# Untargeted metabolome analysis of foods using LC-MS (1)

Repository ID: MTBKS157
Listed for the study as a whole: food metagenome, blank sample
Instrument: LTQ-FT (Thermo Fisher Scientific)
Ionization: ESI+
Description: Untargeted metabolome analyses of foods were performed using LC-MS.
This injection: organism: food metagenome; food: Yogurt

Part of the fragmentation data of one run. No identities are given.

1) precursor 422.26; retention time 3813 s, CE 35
++++ (>60%) | 297.1896,337.3840,372.9107,404.2929
+++ (25-60%) | 255.1095,271.2968,319.3417,364.1506,387.1092,405.4465

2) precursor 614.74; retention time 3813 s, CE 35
++++ (>60%) | 353.8437,534.4905,554.7917,573.6306,578.4555
+++ (25-60%) | 457.2704,465.3402,514.8008,596.7535,597.3708

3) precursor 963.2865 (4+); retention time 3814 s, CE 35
++++ (>60%) | 1920.6019,1983.0907,1998.7428
+++ (25-60%) | 934.1086,1207.2720,1932.3134,1986.9290,1988.5862,1989.6476,1991.4467

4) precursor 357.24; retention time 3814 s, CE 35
++++ (>60%) | 339.3225
++ (5-25%) | 321.3444
+ (<5%) | 174.9918,261.2794,292.9966,295.3419,310.0848,325.7225

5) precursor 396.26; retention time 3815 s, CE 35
++++ (>60%) | 378.2317
+++ (25-60%) | 338.2587
++ (5-25%) | 127.1298,209.2321,335.3876,350.1727,351.1215,355.0819,368.1166,379.2470

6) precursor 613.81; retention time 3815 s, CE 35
++++ (>60%) | 476.2466,501.1601,517.2620,556.8876
+++ (25-60%) | 466.4047,481.5882,525.3932,540.3566,595.1793,595.9453

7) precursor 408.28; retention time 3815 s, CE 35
++++ (>60%) | 390.2676,391.3665
+++ (25-60%) | 359.2276,373.1622
++ (5-25%) | 135.0381,267.1897,321.1570,322.7263,365.3547,367.0410

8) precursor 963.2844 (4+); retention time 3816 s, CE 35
++++ (>60%) | 1949.8596,1965.1599,1995.9396,1997.6765,1998.6024
+++ (25-60%) | 1207.3499,1849.3556,1942.8475,1954.0022,1994.4266

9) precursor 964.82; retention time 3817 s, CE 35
++++ (>60%) | 863.7910,919.7559,934.8382
+++ (25-60%) | 548.8583,616.3854,678.4374,839.2646,890.7620,903.0407,920.9111

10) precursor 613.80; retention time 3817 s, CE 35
++++ (>60%) | 584.8639,591.2984,595.3288
+++ (25-60%) | 533.3887,553.5520,568.2343,571.9963,579.4614,593.6451
++ (5-25%) | 352.9809

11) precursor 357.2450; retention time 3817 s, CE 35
++++ (>60%) | 339.2369
++ (5-25%) | 321.2928
+ (<5%) | 290.1313,315.8430,345.7624,348.2288

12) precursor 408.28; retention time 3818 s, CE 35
++++ (>60%) | 307.3452,390.2532
+++ (25-60%) | 180.9387,242.0961,337.2833,358.9866,364.2369,367.4416,376.9359,391.0993

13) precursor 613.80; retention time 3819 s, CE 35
++++ (>60%) | 271.1796,556.6380,596.3307
+++ (25-60%) | 339.4028,513.4879,552.4223,567.0880,590.2700,594.6886,597.1607

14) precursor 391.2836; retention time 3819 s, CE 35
++++ (>60%) | 148.9169,278.9495,279.9812
+++ (25-60%) | 214.9572,260.2756,343.0797
++ (5-25%) | 150.0708,273.1747,331.1812,346.1539

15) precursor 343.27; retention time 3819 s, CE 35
++++ (>60%) | 325.2148
+ (<5%) | 269.1074,296.9034,307.2678,326.1469

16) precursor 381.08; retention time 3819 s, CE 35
++++ (>60%) | 363.3044
++ (5-25%) | 178.1642,207.9560,209.1342,237.0112,293.1042,323.2704,339.9727,351.2846,362.0994

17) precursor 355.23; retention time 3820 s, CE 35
++++ (>60%) | 337.2499
+++ (25-60%) | 313.8507
++ (5-25%) | 309.2088,319.0811
+ (<5%) | 189.1661,194.9873,285.7712,311.2065,327.3729,331.8544

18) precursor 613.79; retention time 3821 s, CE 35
++++ (>60%) | 340.2369,369.3478,481.4675,515.6751,538.9851,586.8422
+++ (25-60%) | 427.4828,433.2924,497.4208

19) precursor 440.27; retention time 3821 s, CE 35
++++ (>60%) | 423.3492
+++ (25-60%) | 387.2051,421.9052,422.5081
++ (5-25%) | 327.2714,337.2574,351.1140,381.8499,394.4146,430.9688

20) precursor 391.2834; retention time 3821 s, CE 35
++++ (>60%) | 148.9556,167.0955
+++ (25-60%) | 280.0255,342.9077,356.8189,374.1181,375.0466
++ (5-25%) | 149.9244,260.8267,361.1443

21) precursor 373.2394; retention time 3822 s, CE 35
++++ (>60%) | 355.3130
++ (5-25%) | 173.1519,229.2036,279.2014,281.3173,286.9606,327.2691,336.7808,337.4082,345.4197

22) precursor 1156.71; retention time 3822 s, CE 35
++++ (>60%) | 1026.5636,1065.6606
+++ (25-60%) | 575.4067,1121.8278,1134.7893
++ (5-25%) | 990.6340

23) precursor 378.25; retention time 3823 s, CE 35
++++ (>60%) | 360.3814
+++ (25-60%) | 342.9680,361.2657
++ (5-25%) | 137.0072,138.9987,151.0558,160.9116,211.0931,289.1245,291.1786

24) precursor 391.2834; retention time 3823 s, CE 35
++++ (>60%) | 148.9536,261.1005,374.3287
+++ (25-60%) | 133.1653,150.0385,279.8643,357.3484
++ (5-25%) | 167.9782,279.0882,356.4226

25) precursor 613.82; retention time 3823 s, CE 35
++++ (>60%) | 455.2933,578.2143,595.5224
+++ (25-60%) | 187.8039,345.1207,379.8837,467.4110,525.0929,567.1860,585.8206

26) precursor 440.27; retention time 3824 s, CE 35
++++ (>60%) | 422.1571
+++ (25-60%) | 353.1945,399.0689
++ (5-25%) | 171.0412,199.1073,237.2335,242.9654,328.9688,405.3082,428.0133

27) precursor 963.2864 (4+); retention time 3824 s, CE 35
++++ (>60%) | 900.5853,934.1304,1037.0032,1921.8660,1990.4916
+++ (25-60%) | 1207.3760,1873.5743,1941.2009,1958.4714,1983.5641

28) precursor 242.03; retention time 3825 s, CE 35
++++ (>60%) | 200.9490
++ (5-25%) | 178.1608,214.0507,223.1308,224.0864,225.1316
+ (<5%) | 94.8661,123.0133,133.9382,180.1073

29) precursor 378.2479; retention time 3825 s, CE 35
++++ (>60%) | 360.0949
+++ (25-60%) | 342.7602,361.1422
++ (5-25%) | 141.1078,143.0708,146.8638,185.0560,191.0566,193.2024,347.1842

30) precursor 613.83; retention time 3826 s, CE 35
++++ (>60%) | 360.2778,526.4988,568.9643
+++ (25-60%) | 267.1177,413.1211,525.3949,535.0906,549.2196,595.4850,604.6360

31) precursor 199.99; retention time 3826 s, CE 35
++++ (>60%) | 158.8868
+++ (25-60%) | 182.0872
++ (5-25%) | 126.0569,135.9949
+ (<5%) | 83.9801,106.9205,112.9231,156.0926,164.1445,172.0674

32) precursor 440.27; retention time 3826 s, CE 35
++++ (>60%) | 405.2168,422.3126
+++ (25-60%) | 241.2998,299.6779,399.2427,423.3486
++ (5-25%) | 261.2272,352.1184,383.2092,425.3377

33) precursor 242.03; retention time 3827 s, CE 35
++++ (>60%) | 200.9049
+++ (25-60%) | 224.0722
++ (5-25%) | 223.1388
+ (<5%) | 172.0457,183.9767,195.2076,214.0632

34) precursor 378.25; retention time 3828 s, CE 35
++++ (>60%) | 360.1604,361.1448
+++ (25-60%) | 329.1444,342.7849
++ (5-25%) | 136.9931,144.9564,150.9796,162.8444,215.1305,336.9370

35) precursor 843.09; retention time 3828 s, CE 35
++++ (>60%) | 385.0206,719.6674,823.0928
+++ (25-60%) | 545.2148,627.6412,809.9185,813.1458,824.8007
++ (5-25%) | 628.3240,825.8384

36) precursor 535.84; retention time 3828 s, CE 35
++++ (>60%) | 293.9981,448.3757,488.2755,494.4415,502.7569,513.3495,517.2811,518.5100,526.8223
+++ (25-60%) | 193.0316

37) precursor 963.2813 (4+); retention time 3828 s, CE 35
++++ (>60%) | 1996.8182
+++ (25-60%) | 1998.9816
++ (5-25%) | 934.0066,1137.1934,1917.8036,1929.2814,1948.0037,1961.1482,1969.9910,1984.5652

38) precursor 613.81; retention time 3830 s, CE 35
++++ (>60%) | 395.2599,560.8830,564.3777,566.7997,582.9733,595.5701
+++ (25-60%) | 457.6887,467.1727,487.1926,526.7505

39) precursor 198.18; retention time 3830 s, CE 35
++++ (>60%) | 82.9578,95.0213,97.0791,121.1435,180.0478
+++ (25-60%) | 68.8874,99.9989,106.9998,110.9848,181.1649

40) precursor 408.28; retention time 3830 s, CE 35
++++ (>60%) | 390.2428,391.1571
+++ (25-60%) | 241.2235,358.8684,389.1584
++ (5-25%) | 227.7388,297.7408,372.9117,376.8690,399.8103

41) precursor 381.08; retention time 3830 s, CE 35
++++ (>60%) | 363.2798
+++ (25-60%) | 293.2489
++ (5-25%) | 213.2592,239.0426,307.1218,321.7703,323.1559,335.3479,346.3537,354.3410

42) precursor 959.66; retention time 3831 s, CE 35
++++ (>60%) | 727.5970,919.2355
+++ (25-60%) | 596.7897,827.4647
++ (5-25%) | 308.7497,505.4894,933.7540

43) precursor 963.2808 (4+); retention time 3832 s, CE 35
++++ (>60%) | 1990.7209
++ (5-25%) | 900.4300,905.9451,934.0236,1207.7896,1873.3864,1962.1180,1964.1174,1987.4343,1996.2014

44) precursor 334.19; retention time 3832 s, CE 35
++++ (>60%) | 170.9592,302.9508
+++ (25-60%) | 97.0133,101.0775,115.0118,183.1827,235.2263,285.3501,293.3118,298.6899

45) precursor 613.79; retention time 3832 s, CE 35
++++ (>60%) | 494.0121,595.2875
+++ (25-60%) | 410.9737,455.0780,480.5416,499.0562,567.0658,568.4521,596.0701,604.4568

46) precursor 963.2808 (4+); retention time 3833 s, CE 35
++++ (>60%) | 934.1003,1207.4553,1979.4039,1981.8568
+++ (25-60%) | 853.2852,1137.4618,1208.1375,1927.1370,1993.5116,1999.8295

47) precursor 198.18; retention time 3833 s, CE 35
++++ (>60%) | 96.9720,107.0167,180.0328
+++ (25-60%) | 81.0911,82.8686,120.9798,122.0135,124.9406,163.2044,169.9623

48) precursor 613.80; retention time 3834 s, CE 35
++++ (>60%) | 517.2623,580.9820,583.9235,594.9447
+++ (25-60%) | 307.3685,398.3083,409.3818,577.4329,595.5582,611.9269

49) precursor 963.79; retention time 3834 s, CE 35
++++ (>60%) | 919.5059,934.2961
+++ (25-60%) | 754.2466,900.4377,937.6324,943.5593
++ (5-25%) | 843.4848,867.0278,891.2156,898.8674

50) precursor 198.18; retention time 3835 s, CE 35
++++ (>60%) | 96.9159
+++ (25-60%) | 83.0059,92.9485,107.1069,110.9200,121.0762,125.0685,128.0615,180.1971
++ (5-25%) | 78.9088

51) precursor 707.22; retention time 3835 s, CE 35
++++ (>60%) | 365.1645,665.9415
++ (5-25%) | 256.0577,360.9122,393.3192,473.3854,649.3035,652.4701,689.0026,689.6252

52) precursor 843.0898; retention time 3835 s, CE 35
++++ (>60%) | 476.4950

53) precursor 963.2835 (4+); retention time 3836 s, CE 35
++++ (>60%) | 1998.4221
+++ (25-60%) | 1987.9554,1996.8969
++ (5-25%) | 1207.1509,1955.4250,1969.8787,1978.6033,1989.5969,1992.3210,1993.1097

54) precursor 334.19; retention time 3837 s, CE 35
++++ (>60%) | 316.3673
+++ (25-60%) | 123.1592,148.9638,167.0042,170.9763,262.9512,317.0607
++ (5-25%) | 285.0615,288.1150,299.2397

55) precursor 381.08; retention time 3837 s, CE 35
++++ (>60%) | 362.2181,363.2288
+++ (25-60%) | 321.2961,337.1466
++ (5-25%) | 203.1397,210.9596,221.1798,277.1850,307.3826,371.8710

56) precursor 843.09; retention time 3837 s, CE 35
++++ (>60%) | 571.6218,684.4460,783.2816,806.3017,807.3217
+++ (25-60%) | 280.1545,445.4977,521.1886,742.2298,816.8053

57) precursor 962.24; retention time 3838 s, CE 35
++++ (>60%) | 527.0057,899.8553,944.1260
+++ (25-60%) | 734.0975,944.8208
++ (5-25%) | 458.2729

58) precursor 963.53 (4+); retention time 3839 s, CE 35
++++ (>60%) | 1995.7616
+++ (25-60%) | 1978.7174
++ (5-25%) | 933.9692,1137.2876,1207.2538,1871.3580,1944.6722,1973.7142,1975.9845,1982.0569

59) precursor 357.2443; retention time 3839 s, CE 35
++++ (>60%) | 339.2060
+ (<5%) | 242.9652,283.1005

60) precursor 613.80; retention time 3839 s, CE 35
++++ (>60%) | 570.8230,595.4478
+++ (25-60%) | 488.0629,502.4349,514.9150,569.5524,576.9716,578.2416
++ (5-25%) | 351.1317,546.9782

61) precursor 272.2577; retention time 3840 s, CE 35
++++ (>60%) | 254.1958

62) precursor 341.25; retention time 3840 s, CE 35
++++ (>60%) | 323.2640
++ (5-25%) | 247.1382
+ (<5%) | 123.1184,149.1220,253.0059,270.1088,295.3008,305.0215

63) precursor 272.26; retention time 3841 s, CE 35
++++ (>60%) | 254.2177
+ (<5%) | 255.2313

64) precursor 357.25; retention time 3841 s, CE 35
++++ (>60%) | 339.3091
++ (5-25%) | 321.0124
+ (<5%) | 245.2786,263.1800,293.2275,315.7499,345.6831

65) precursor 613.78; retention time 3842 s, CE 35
++++ (>60%) | 577.7404,595.2579
+++ (25-60%) | 362.0856,379.0892,481.2204,517.3506,592.9089,596.5225
++ (5-25%) | 430.4693,567.5035

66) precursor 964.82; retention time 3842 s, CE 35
++++ (>60%) | 830.3755,919.8842,934.9850
+++ (25-60%) | 629.6271,898.7620
++ (5-25%) | 732.0945,742.5207,887.2253,935.9404,945.1249

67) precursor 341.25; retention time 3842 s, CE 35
++++ (>60%) | 323.2123
++ (5-25%) | 197.1444,247.2218,331.7037
+ (<5%) | 148.8999,177.0486,210.9255,235.2267,267.2598,305.2879

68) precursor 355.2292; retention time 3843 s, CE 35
++++ (>60%) | 339.2079
++ (5-25%) | 321.2744
+ (<5%) | 293.6889,308.2301,315.7373

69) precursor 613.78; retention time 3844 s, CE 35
++++ (>60%) | 453.9472,586.6583
+++ (25-60%) | 473.1563,522.4718,523.9034,531.3035,542.4772,578.0992,595.4883,596.8555

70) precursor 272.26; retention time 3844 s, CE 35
++++ (>60%) | 254.2536
+ (<5%) | 255.2176

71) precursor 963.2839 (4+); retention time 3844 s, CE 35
++++ (>60%) | 1932.6947,1942.5470,1969.8124,1977.4579,1983.5814,1985.0060,1995.8180
+++ (25-60%) | 1956.0587,1974.8820,1987.6677

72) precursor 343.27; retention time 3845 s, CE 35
++++ (>60%) | 325.2449
+ (<5%) | 302.1211,334.1293

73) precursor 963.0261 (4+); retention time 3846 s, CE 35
++++ (>60%) | 933.9699,1922.6012,1930.8575,1969.8357,1976.7321,1990.7152
+++ (25-60%) | 1137.2584,1207.0529,1958.0553,1987.1512

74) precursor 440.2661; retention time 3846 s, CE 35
++++ (>60%) | 422.0455
++ (5-25%) | 132.9973,278.1871,373.2165,394.4195,396.3863,398.9872,404.8319,408.9955,423.0698

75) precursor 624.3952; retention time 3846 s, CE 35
++++ (>60%) | 606.4046
+++ (25-60%) | 588.5122
++ (5-25%) | 570.4711,607.1103
+ (<5%) | 444.3217,558.2754

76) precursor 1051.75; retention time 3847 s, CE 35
++++ (>60%) | 981.8096,1008.2324
+++ (25-60%) | 612.9546,1015.5967

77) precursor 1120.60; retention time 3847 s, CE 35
++++ (>60%) | 682.7450
+++ (25-60%) | 596.8099,703.0256,990.1295
++ (5-25%) | 890.2953

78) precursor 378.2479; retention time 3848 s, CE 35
++++ (>60%) | 342.7792,361.0117
+++ (25-60%) | 332.0381,360.0823
++ (5-25%) | 130.9855,138.8259,145.0077,155.0017,221.0299,288.7999

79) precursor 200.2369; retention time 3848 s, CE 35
++++ (>60%) | 70.9584,84.9645,182.0197
+++ (25-60%) | 158.9501
++ (5-25%) | 111.0107,112.1350,126.0340,164.1902,165.0414,170.0371

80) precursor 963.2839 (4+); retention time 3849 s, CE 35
++++ (>60%) | 1994.1034
+++ (25-60%) | 1992.9786
++ (5-25%) | 1818.7537,1908.6119,1930.4940,1933.7435,1957.4666,1966.6760,1981.7855,1998.2054

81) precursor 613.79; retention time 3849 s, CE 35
++++ (>60%) | 459.0943,522.3932,596.1735
+++ (25-60%) | 227.0914,354.1570,357.2935,364.7877,553.5439,567.2424,595.5018

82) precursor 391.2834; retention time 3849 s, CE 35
++++ (>60%) | 148.9070
+++ (25-60%) | 150.0398,166.9495,261.0401,303.9507,333.3259,356.8319,373.7376,375.2547
++ (5-25%) | 249.3119

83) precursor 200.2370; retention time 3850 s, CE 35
++++ (>60%) | 84.9567
+++ (25-60%) | 182.1596
++ (5-25%) | 98.8640,126.1283,152.1631,158.9634,183.0760
+ (<5%) | 126.9955,153.1682,164.0960

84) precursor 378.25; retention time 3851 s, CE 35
++++ (>60%) | 288.9204,360.0206,361.2137
+++ (25-60%) | 329.0613,342.4212
++ (5-25%) | 137.1379,195.1182,226.2267,251.1760,369.6515

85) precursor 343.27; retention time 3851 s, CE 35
++++ (>60%) | 325.3080
+ (<5%) | 283.2805,307.3606

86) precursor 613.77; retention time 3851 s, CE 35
++++ (>60%) | 595.1794,596.3926
+++ (25-60%) | 399.3716,413.2026,481.5402,593.7115
++ (5-25%) | 440.5348,519.0339,520.8570,578.0137

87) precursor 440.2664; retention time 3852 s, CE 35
++++ (>60%) | 422.2146
+++ (25-60%) | 324.1916,346.7654,404.3684,421.2271
++ (5-25%) | 301.2812,328.9239,379.9569,383.7236,405.3431

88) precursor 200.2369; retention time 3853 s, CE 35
++++ (>60%) | 85.0119,158.9639,182.2175
+++ (25-60%) | 164.1723
++ (5-25%) | 69.0225,71.9630,112.1277,112.9227,152.1822,170.0402

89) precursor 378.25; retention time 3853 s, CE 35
++++ (>60%) | 342.6565
+++ (25-60%) | 141.0292,155.0523,165.1488,216.8845
++ (5-25%) | 145.0318,187.1534,193.0760,247.2903,319.1363

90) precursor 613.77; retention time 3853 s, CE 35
++++ (>60%) | 322.2029,523.5726
+++ (25-60%) | 538.1937,566.9933,590.1245,596.3001,603.8700
++ (5-25%) | 541.5784,569.2756,595.5873

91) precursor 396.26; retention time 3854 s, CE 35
++++ (>60%) | 378.0691
+++ (25-60%) | 287.1099,373.2253
++ (5-25%) | 203.1352,214.0945,241.1978,347.1039,378.9581

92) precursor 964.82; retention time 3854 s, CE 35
++++ (>60%) | 829.7974,901.6784
+++ (25-60%) | 731.9783,935.2305,952.9658
++ (5-25%) | 333.8750,825.5513,891.9561,899.9552,919.1495

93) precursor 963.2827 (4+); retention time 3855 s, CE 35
++++ (>60%) | 1937.7649,1947.4436
+++ (25-60%) | 1207.3022,1984.1573,1998.8527
++ (5-25%) | 933.8878,1036.6567,1816.9313,1899.5248,1925.5299

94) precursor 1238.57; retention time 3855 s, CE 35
++++ (>60%) | 1189.4839,1220.0181
+++ (25-60%) | 579.1230,931.4751,1220.8127
++ (5-25%) | 378.1590,421.3282,624.5637,772.5525,1096.0959

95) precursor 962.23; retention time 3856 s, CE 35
++++ (>60%) | 938.3856
+++ (25-60%) | 732.8649,898.5733
++ (5-25%) | 713.6890,893.0240

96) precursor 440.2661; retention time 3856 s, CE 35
++++ (>60%) | 404.3361,421.3242,422.2576,431.3081
+++ (25-60%) | 243.0215,295.2307,386.2490,396.4236,407.8303
++ (5-25%) | 370.9974

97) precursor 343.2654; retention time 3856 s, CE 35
++++ (>60%) | 325.2538
+ (<5%) | 307.0690,334.2225

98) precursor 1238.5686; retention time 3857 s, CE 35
++++ (>60%) | 597.2753,723.2952,1220.7015
+++ (25-60%) | 558.6909,606.5988,624.6340,786.9435,931.4159,941.8018,1047.7534

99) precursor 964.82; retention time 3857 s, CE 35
++++ (>60%) | 863.5662,901.7466,940.1790
+++ (25-60%) | 901.0379,906.2709,913.8447,934.5561
++ (5-25%) | 542.2849,840.7220,921.6163

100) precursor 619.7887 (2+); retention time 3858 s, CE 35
++++ (>60%) | 383.8219,601.4174
+++ (25-60%) | 265.2938,386.3545,406.0188,485.0054,574.3953,583.3604,592.5280,610.2606
